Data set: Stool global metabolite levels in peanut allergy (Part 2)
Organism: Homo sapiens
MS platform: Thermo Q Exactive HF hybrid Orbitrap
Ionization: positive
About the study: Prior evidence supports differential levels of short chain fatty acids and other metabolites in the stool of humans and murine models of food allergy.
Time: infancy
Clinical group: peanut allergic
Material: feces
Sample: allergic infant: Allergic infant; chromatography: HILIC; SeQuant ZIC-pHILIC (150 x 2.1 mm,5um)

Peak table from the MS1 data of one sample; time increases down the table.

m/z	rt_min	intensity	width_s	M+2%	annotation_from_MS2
83.061	0.16	1.6e6	11	-
100.076	0.22	1.7e6	19	-
114.092	0.24	1.9e6	165	-
144.982	1.65	1.4e6	162	-
128.954	1.95	2.2e6	152	-
135.102	2.61	1.8e6	161	-
212.095	2.64	5.1e6	127	2
338.342	2.83	9.0e5	13	-	C22H44NO+
300.199	2.85	1.6e6	10	-
174.128	2.89	2.6e6	15	-
393.287	2.89	2.0e6	10	-
300.290	2.91	9.3e5	13	-
420.213	2.93	2.2e6	13	1
387.181	3.01	1.3e7	13	1	C22H27O6+
331.217	3.01	2.3e6	12	2
404.207	3.03	3.7e7	15	1	C22H30NO6+
301.212	3.03	5.6e6	10	-
243.183	3.03	5.0e6	15	-
232.170	3.03	4.5e6	10	-	C15H22NO+
288.106	3.03	1.9e6	10	3
256.170	3.06	8.7e5	10	-
316.212	3.06	8.3e5	10	-
300.160	3.08	2.0e7	15	1	C18H22NO3+
309.134	3.08	3.4e6	9	-
326.160	3.08	2.8e6	9	3	C16H24NO6+
206.067	3.08	1.4e6	11	4	C8H16NOS2+
321.181	3.11	3.8e6	11	-
347.164	3.11	1.6e6	12	-
116.053	3.11	1.5e6	15	-
287.197	3.13	1.6e7	14	-	C14H27N2O4+
199.181	3.13	3.2e6	12	-	C11H23N2O+
203.122	3.16	3.7e6	11	-
225.196	3.18	9.3e6	14	-	Dicyclohexylurea, C13H24N2O [M+H]+
229.137	3.18	5.1e6	11	2
187.127	3.18	4.9e6	11	2
194.118	3.21	3.9e6	9	-	C11H16NO2+
178.036	3.21	1.5e6	9	-
259.191	3.21	1.2e6	9	-
186.113	3.23	2.5e6	13	-
496.341	3.23	1.5e6	18	9	LPC 16:0, C24H50NO7P [M+H]+
273.181	3.27	1.6e7	13	-
213.160	3.29	5.6e7	13	-
171.149	3.29	4.5e7	11	-
175.090	3.32	2.5e6	12	-
391.223	3.34	1.5e7	10	1
259.166	3.34	4.2e6	9	-	C12H23N2O4+
432.280	3.34	2.4e6	12	-
476.308	3.34	1.3e6	14	5
505.264	3.34	8.2e5	13	-
221.075	3.37	1.1e7	12	1	2-(4-Morpholinyl)benzothiazole, C11H12N2OS [M+H]+
172.097	3.37	9.4e5	10	-
279.171	3.37	9.1e5	12	-
388.255	3.40	5.8e6	9	1	C16H34O9 [M+NH4]+
179.064	3.40	3.3e6	12	2
181.134	3.40	1.5e6	9	-
289.176	3.43	1.1e7	10	-	C13H25N2O5+
333.145	3.43	1.2e6	10	-
246.134	3.43	8.9e5	10	-
344.228	3.46	1.0e7	11	2	C14H30O8 [M+NH4]+
245.186	3.46	1.0e7	11	-
319.166	3.46	9.2e6	9	-
156.139	3.46	6.3e6	9	-
157.134	3.46	3.1e6	9	-	C8H17N2O+
591.319	3.46	2.4e6	11	5
159.113	3.46	2.1e6	9	-	C7H15N2O2+
470.386	3.46	8.4e5	13	-
285.181	3.49	2.4e7	11	1	C14H25N2O4+
424.306	3.49	9.8e6	9	-
490.283	3.49	2.3e6	9	-
291.138	3.49	1.7e6	11	-
167.118	3.49	1.2e6	7	-
156.102	3.49	1.2e6	7	-
318.181	3.49	1.0e6	11	-
392.318	3.49	8.7e5	11	-
300.202	3.52	1.6e7	7	6	C12H26O7 [M+NH4]+
245.150	3.52	1.3e7	9	-
184.061	3.52	5.2e6	9	-
265.155	3.52	3.7e6	7	-	Valylphenylalanine, C14H20N2O3 [M+H]+
337.176	3.52	1.6e6	7	-
318.182	3.52	8.6e5	11	-
426.322	3.55	6.1e7	9	1	cholic acid, C24H40O5 [M+NH4]+
256.176	3.55	1.7e7	11	-	C10H22O6 [M+NH4]+
239.149	3.55	6.5e6	9	2
834.610	3.55	2.1e6	8	14
373.273	3.55	1.9e6	9	-
355.263	3.55	1.4e6	13	-
302.233	3.55	1.2e6	9	-
358.260	3.55	1.0e6	9	-
456.367	3.55	9.6e5	15	-
202.144	3.55	9.0e5	9	-
222.113	3.58	3.3e7	13	-
275.160	3.58	3.0e7	11	-	C12H23N2O5+
231.171	3.58	2.3e7	13	-	C11H23N2O3+
218.139	3.58	1.5e7	9	-	C10H20NO4+
263.139	3.58	1.5e7	13	-
271.165	3.58	9.0e6	9	1	C13H23N2O4+
232.118	3.58	5.1e6	16	-
232.140	3.58	1.2e6	9	-
310.201	3.58	1.2e6	9	-
310.202	3.58	9.9e5	9	-
671.427	3.58	8.3e5	9	-
231.134	3.62	2.7e6	23	-
243.134	3.62	2.6e6	15	-	C11H19N2O4+
144.102	3.65	2.9e6	16	-	C7H14NO2+
202.108	3.68	2.3e6	16	-
192.160	3.68	8.3e5	18	-
130.087	3.70	8.9e6	24	-
185.129	3.70	1.8e6	18	-	C9H17N2O2+
182.082	3.70	1.0e6	14	-
117.103	3.70	1.0e6	12	-
188.128	3.73	4.2e7	49	-
195.123	3.73	5.3e6	18	-
212.150	3.73	2.2e6	17	-
142.123	3.73	2.1e6	45	-
195.146	3.76	1.9e6	43	-
261.145	3.76	1.5e6	47	-
114.092	3.79	1.6e7	16	-
145.097	3.79	2.0e6	16	-
143.118	3.79	1.0e6	13	-
206.085	3.88	7.4e6	53	-
176.074	3.88	2.0e6	49	-
142.087	3.88	1.9e6	19	-
152.071	3.94	2.7e7	16	-
83.061	3.96	1.7e6	108	-
160.097	4.03	1.5e7	27	-	C7H14NO3+
218.103	4.03	1.0e7	56	-
188.092	4.03	1.2e6	24	-
134.064	4.05	3.6e6	15	-
104.071	4.05	3.1e6	20	-
213.099	4.05	1.8e6	41	-
100.076	4.13	6.5e7	18	-
168.123	4.15	2.3e6	19	-
161.081	4.15	1.1e6	18	-
151.097	4.19	2.1e6	19	-
261.145	4.19	8.3e5	24	-
217.155	4.44	1.8e7	57	-
213.124	4.46	3.2e6	23	-
229.155	4.50	2.4e7	134	-
88.076	4.50	9.4e5	17	-
131.082	4.56	8.8e6	19	-
204.123	4.56	7.9e6	83	-
89.072	4.56	4.6e6	17	-
230.158	4.56	2.0e6	50	-
192.069	4.56	1.8e6	49	-	C7H14NO3S+
134.082	4.56	1.5e6	23	-
118.087	4.56	9.5e5	22	-
190.050	4.65	1.4e7	45	-
144.982	4.65	3.3e6	17	31
140.034	4.65	3.0e6	34	-
144.066	4.68	1.4e6	57	-
261.124	4.74	1.9e6	34	-
265.118	4.76	7.6e6	62	-
235.119	4.76	3.8e6	19	-
204.087	4.76	2.1e6	48	-
293.244	4.78	6.2e6	34	-
127.051	4.78	1.1e6	26	-
178.108	4.80	1.2e6	21	-
97.040	4.83	8.7e5	13	-
128.107	4.85	4.2e6	45	-
174.113	4.87	4.9e7	49	-	C8H16NO3+
217.119	4.87	9.4e6	47	-
249.054	4.87	8.0e6	17	1
232.028	4.87	7.4e6	16	1
172.097	4.87	9.6e5	42	-
264.108	4.87	9.1e5	17	-
199.108	4.87	8.7e5	29	-
69.046	4.96	6.7e6	8	-
153.066	5.01	1.6e7	23	-
203.139	5.01	5.5e6	40	-
180.127	5.01	1.6e6	42	-
246.098	5.01	1.0e6	28	-	C10H16NO6+
215.139	5.14	9.7e6	82	-
146.081	5.14	7.2e6	26	-
212.095	5.14	6.2e6	158	-
162.059	5.14	3.0e6	37	-
281.150	5.14	1.3e6	33	-	Val-Tyr, C14H20N2O4 [M+H]+
175.080	5.14	1.2e6	26	-
186.077	5.14	1.1e6	38	-
264.108	5.14	8.8e5	18	-	C10H18NO7+
139.051	5.18	9.5e5	10	-
139.051	5.30	1.5e6	11	-
174.077	5.32	2.2e7	33	-
202.180	5.32	1.0e7	40	-
151.062	5.32	4.8e6	17	-
252.109	5.35	4.8e6	19	-	C10H14N5O3+
180.088	5.42	5.9e6	20	-
293.244	5.42	8.8e5	13	-
125.043	5.45	4.9e6	28	-
139.051	5.45	1.1e6	7	-
233.150	5.48	1.8e7	43	-
234.134	5.48	1.7e6	39	-
124.040	5.57	7.7e7	32	-
141.066	5.57	1.1e7	18	-
168.066	5.57	4.9e6	20	-	C8H10NO3+
177.076	5.57	4.1e6	21	-
217.069	5.57	3.2e6	18	-
114.092	5.57	1.2e6	48	-
195.087	5.57	1.2e6	21	-
142.087	5.63	3.6e6	20	-
206.081	5.66	1.6e7	24	-	Indolelactic acid, C11H11NO3 [M+H]+
